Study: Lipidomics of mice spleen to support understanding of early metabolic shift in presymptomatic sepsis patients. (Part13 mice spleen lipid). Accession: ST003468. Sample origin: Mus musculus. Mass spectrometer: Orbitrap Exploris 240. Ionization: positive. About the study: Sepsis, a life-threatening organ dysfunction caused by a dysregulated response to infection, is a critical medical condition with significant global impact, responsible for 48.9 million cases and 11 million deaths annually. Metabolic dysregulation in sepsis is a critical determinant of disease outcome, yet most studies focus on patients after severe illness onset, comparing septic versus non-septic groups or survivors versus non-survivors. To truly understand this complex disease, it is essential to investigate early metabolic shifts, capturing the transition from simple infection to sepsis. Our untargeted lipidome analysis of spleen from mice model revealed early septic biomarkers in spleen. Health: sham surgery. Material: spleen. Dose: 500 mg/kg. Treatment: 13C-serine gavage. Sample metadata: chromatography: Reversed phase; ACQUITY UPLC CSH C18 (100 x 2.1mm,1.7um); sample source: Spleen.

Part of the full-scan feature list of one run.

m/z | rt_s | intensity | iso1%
547.402 | 156 | 7.7e5 | 37
464.126 | 156 | 5.1e5 | 48
485.055 | 156 | 3.8e5 | 43
474.313 | 156 | 3.6e5 | 32
340.394 | 158 | 6.8e5 | 27
519.139 | 159 | 6.5e5 | 47
410.399 | 160 | 1.9e6 | 30
386.399 | 160 | 3.0e5 | 25
426.313 | 161 | 8.6e5 | 34
516.405 | 161 | 7.2e5 | 36
488.374 | 161 | 6.4e5 | 35
370.250 | 161 | 5.0e5 | 27
690.141 | 161 | 3.4e5 | 60
328.321 | 162 | 3.6e5 | 21
512.394 | 162 | 3.1e5 | 32
297.279 | 164 | 2.0e6 | 20
379.282 | 164 | 6.4e5 | 22
456.405 | 164 | 5.9e5 | 33
357.300 | 164 | 3.4e5 | 23
530.376 | 164 | 1.7e6 | 40
457.287 | 164 | 8.7e5 | 33
402.358 | 164 | 4.3e5 | 27
502.345 | 164 | 3.6e5 | 31
614.179 | 165 | 3.5e5 | 54
456.360 | 168 | 4.8e5 | 34
582.208 | 168 | 4.7e5 | 55
482.421 | 168 | 3.6e5 | 34
431.363 | 168 | 3.1e5 | 40
455.334 | 168 | 4.7e5 | 26
791.560 | 168 | 3.1e5 | 69
415.342 | 169 | 4.9e5 | 26
614.143 | 172 | 3.9e5 | 57
400.379 | 172 | 3.3e5 | -
295.299 | 172 | 7.0e5 | -
685.258 | 174 | 3.5e6 | -
636.150 | 175 | 3.3e6 | -
655.206 | 175 | 3.0e6 | -
268.978 | 175 | 2.3e6 | -
227.022 | 175 | 2.3e6 | -
672.204 | 175 | 1.8e6 | -
227.450 | 176 | 2.8e6 | -
577.125 | 176 | 2.7e6 | -
207.033 | 176 | 2.4e6 | -
430.089 | 176 | 2.1e6 | -
630.125 | 176 | 3.9e6 | -
429.089 | 176 | 3.6e6 | -
359.028 | 176 | 2.2e6 | -
248.059 | 176 | 1.4e6 | -
285.010 | 177 | 3.5e6 | -
642.210 | 177 | 3.5e6 | 59
297.083 | 177 | 3.1e6 | -
686.256 | 177 | 2.8e6 | -
281.052 | 177 | 1.7e6 | -
375.096 | 178 | 2.3e6 | -
514.390 | 180 | 1.8e6 | 34
764.158 | 180 | 8.4e5 | 44
500.373 | 180 | 5.5e5 | -
681.495 | 181 | 1.3e6 | 74
486.357 | 181 | 8.5e5 | -
463.282 | 181 | 8.2e5 | -
579.105 | 181 | 6.1e5 | -
511.255 | 181 | 3.5e5 | -
643.175 | 181 | 3.0e5 | -
312.362 | 182 | 1.4e6 | -
763.566 | 182 | 1.3e6 | -
443.268 | 182 | 1.0e6 | -
746.596 | 182 | 9.7e5 | -
371.240 | 182 | 5.8e5 | -
588.418 | 182 | 2.7e6 | 47
515.329 | 182 | 2.3e6 | 37
597.117 | 182 | 7.0e5 | 42
310.311 | 182 | 4.7e5 | -
537.310 | 182 | 3.8e5 | -
614.142 | 183 | 4.0e6 | 48
659.482 | 183 | 9.0e5 | 73
560.386 | 183 | 6.3e5 | 33
214.918 | 183 | 5.5e5 | -
210.110 | 183 | 3.2e5 | -
300.145 | 183 | 3.5e5 | -
698.542 | 184 | 3.0e5 | -
688.162 | 185 | 1.1e6 | 58
637.468 | 185 | 1.0e6 | 63
671.135 | 185 | 7.7e5 | 64
582.207 | 186 | 3.8e5 | 40
324.363 | 187 | 5.5e5 | 25
319.263 | 187 | 4.4e5 | -
764.159 | 187 | 1.5e6 | 65
511.257 | 187 | 9.1e5 | -
615.456 | 187 | 6.8e5 | 80
654.514 | 187 | 3.9e5 | 49
788.543 | 187 | 3.3e5 | 27
463.130 | 187 | 3.2e5 | -
848.517 | 187 | 3.0e5 | -
854.488 | 188 | 4.8e5 | -
822.565 | 188 | 4.3e5 | 40
527.220 | 188 | 3.4e5 | -
548.431 | 188 | 3.3e5 | -
675.517 | 188 | 3.0e5 | -
475.342 | 189 | 9.1e5 | 33
853.539 | 189 | 8.4e5 | 40
371.240 | 189 | 7.2e5 | -
427.290 | 189 | 6.4e5 | 41
497.324 | 189 | 5.2e5 | 30
370.368 | 189 | 5.0e5 | 24
517.345 | 189 | 4.2e5 | -
345.206 | 189 | 3.1e5 | -
443.268 | 189 | 3.5e6 | 26
359.316 | 189 | 2.9e6 | 24
763.566 | 189 | 2.8e6 | 46
736.598 | 189 | 2.6e6 | 101
341.305 | 189 | 2.5e6 | 20
769.574 | 189 | 2.5e6 | 47
746.595 | 189 | 2.2e6 | -
770.535 | 189 | 1.9e6 | 52
791.548 | 189 | 1.8e6 | 53
741.582 | 189 | 1.8e6 | 41
397.272 | 189 | 1.5e6 | 28
818.566 | 189 | 1.5e6 | 41
1121.866 | 189 | 8.0e5 | 60
785.599 | 189 | 7.5e5 | 64
741.093 | 189 | 6.7e5 | -
760.647 | 189 | 6.3e5 | 44
768.578 | 189 | 6.3e5 | -
763.053 | 189 | 4.4e5 | 53
869.564 | 189 | 3.9e5 | 85
376.342 | 189 | 3.8e5 | 26
984.210 | 189 | 3.7e5 | -
460.259 | 189 | 3.7e5 | -
825.535 | 189 | 3.3e5 | 74
741.640 | 190 | 3.4e6 | -
762.570 | 190 | 6.3e5 | -
503.328 | 190 | 6.2e5 | 32
785.548 | 190 | 4.4e5 | 40
840.160 | 190 | 3.2e5 | 75
846.564 | 190 | 3.0e5 | 54
690.139 | 191 | 1.9e6 | 60
593.442 | 191 | 5.4e5 | 88
310.310 | 191 | 4.2e5 | -
357.049 | 191 | 3.5e5 | -
331.248 | 191 | 3.1e5 | -
373.081 | 191 | 3.7e5 | -
610.489 | 191 | 3.2e5 | 43
429.279 | 191 | 3.1e5 | -
798.699 | 192 | 1.5e6 | 48
770.668 | 192 | 1.4e6 | 41
597.116 | 192 | 7.2e5 | -
571.429 | 192 | 7.1e5 | 80
784.685 | 192 | 5.6e5 | 33
336.326 | 192 | 5.4e5 | 26
443.308 | 192 | 3.7e5 | -
797.702 | 192 | 3.0e5 | -
593.158 | 193 | 2.2e6 | -
772.464 | 193 | 7.3e5 | 65
642.175 | 193 | 6.3e5 | -
716.401 | 193 | 6.1e5 | 49
625.346 | 193 | 5.4e5 | 32
658.228 | 193 | 5.4e5 | -
598.116 | 193 | 5.3e5 | 46
594.159 | 193 | 1.5e6 | 57
579.105 | 193 | 5.1e5 | 49
516.396 | 193 | 4.1e5 | -
564.251 | 194 | 9.6e5 | 50
549.416 | 194 | 6.5e5 | 56
379.282 | 194 | 6.2e5 | -
359.028 | 194 | 6.0e5 | 35
203.086 | 194 | 5.4e5 | -
543.133 | 194 | 4.8e5 | -
203.081 | 194 | 3.6e5 | -
505.178 | 195 | 2.6e6 | 36
449.115 | 195 | 2.1e6 | 28
658.202 | 195 | 1.7e6 | -
659.204 | 195 | 1.2e6 | 68
635.128 | 195 | 1.2e6 | 48
672.218 | 195 | 7.1e5 | 59
651.102 | 195 | 5.6e5 | -
523.096 | 195 | 5.2e5 | 38
652.104 | 195 | 5.0e5 | -
403.278 | 195 | 3.7e5 | -
468.389 | 195 | 3.0e5 | -
630.172 | 195 | 2.4e6 | -
631.174 | 195 | 1.9e6 | -
632.170 | 195 | 1.3e6 | 45
391.285 | 195 | 1.1e6 | 23
324.362 | 195 | 1.0e6 | 31
686.236 | 195 | 6.9e5 | 58
450.357 | 195 | 3.4e5 | -
447.099 | 196 | 3.6e6 | 41
559.131 | 196 | 2.0e6 | 46
575.105 | 196 | 1.7e6 | 49
415.037 | 196 | 1.2e6 | 45
537.149 | 196 | 1.1e6 | 41
464.374 | 196 | 9.5e5 | 36
413.266 | 196 | 6.8e5 | -
436.343 | 196 | 3.7e5 | -
977.535 | 196 | 3.2e5 | 56
536.165 | 196 | 3.0e5 | -
621.102 | 196 | 3.0e5 | -
976.534 | 196 | 2.9e5 | -
503.108 | 197 | 3.5e6 | 49
582.207 | 197 | 2.4e6 | 53
